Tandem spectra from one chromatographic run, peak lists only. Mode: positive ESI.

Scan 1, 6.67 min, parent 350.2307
166.0833:4 348.2147:14 350.2304:100

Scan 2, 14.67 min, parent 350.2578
71.0851:7 95.0847:11 112.0278:30 131.0017:83 295.1940:62 313.2050:38 350.2567:100

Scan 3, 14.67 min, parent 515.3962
71.0849:4 85.1013:9 112.0279:36 131.0015:16 231.1429:51 295.1934:23 313.2056:16 350.2568:100 387.2425:21 515.3945:38

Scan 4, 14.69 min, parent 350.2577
95.0862:11 112.0285:33 131.0015:98 295.1942:67 313.2043:40 350.2576:100

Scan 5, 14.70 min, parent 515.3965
85.1010:9 112.0280:35 131.0015:15 223.0492:37 231.1431:57 295.1944:29 313.2049:19 350.2578:100 387.2430:22 515.3956:41

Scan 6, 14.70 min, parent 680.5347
231.1430:10 350.2581:47 353.2658:100 515.3961:21

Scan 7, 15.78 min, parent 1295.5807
637.3050:7 659.2866:100 974.9386:5 977.9363:19 1293.5945:4 1295.5848:40

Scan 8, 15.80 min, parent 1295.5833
637.3052:9 659.2874:100 660.2911:36 974.9431:4 977.9374:12 1293.0824:12 1295.5848:47

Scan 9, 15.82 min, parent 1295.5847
637.3049:10 659.2872:100 660.2905:33 977.9377:16 1293.6001:8 1295.5862:54

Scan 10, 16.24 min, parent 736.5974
245.1591:4 378.2881:33 381.2961:100 557.4398:16

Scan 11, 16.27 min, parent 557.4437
95.0852:7 112.0285:36 131.0015:15 245.1592:88 254.1659:13 323.2257:29 341.2370:22 378.2895:100 415.2740:24 557.4429:71

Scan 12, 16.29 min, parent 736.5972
245.1589:3 378.2893:33 381.2972:100 557.4421:15

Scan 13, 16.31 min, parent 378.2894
71.0851:13 95.0855:16 112.0279:36 131.0016:66 323.2249:49 341.2365:41 359.2475:20 378.2890:100

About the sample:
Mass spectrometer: impact II
Preparation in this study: Cultures extracted by ethyl acetate liquid-liquid or C18 SPE; dried extracts in 80% MeOH; Kinetex C18 UHPLC, water/MeCN with formic acid, Bruker Impact II Qq-TOF, positive ESI, data-dependent MS/MS.
Time: 24 h
Extract: C18 solid-phase extraction
Run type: medium control
Dose: 30 uM
Medium: SCFM2
Data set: Burkholderia trimethoprim SCFM2vsLB
Repository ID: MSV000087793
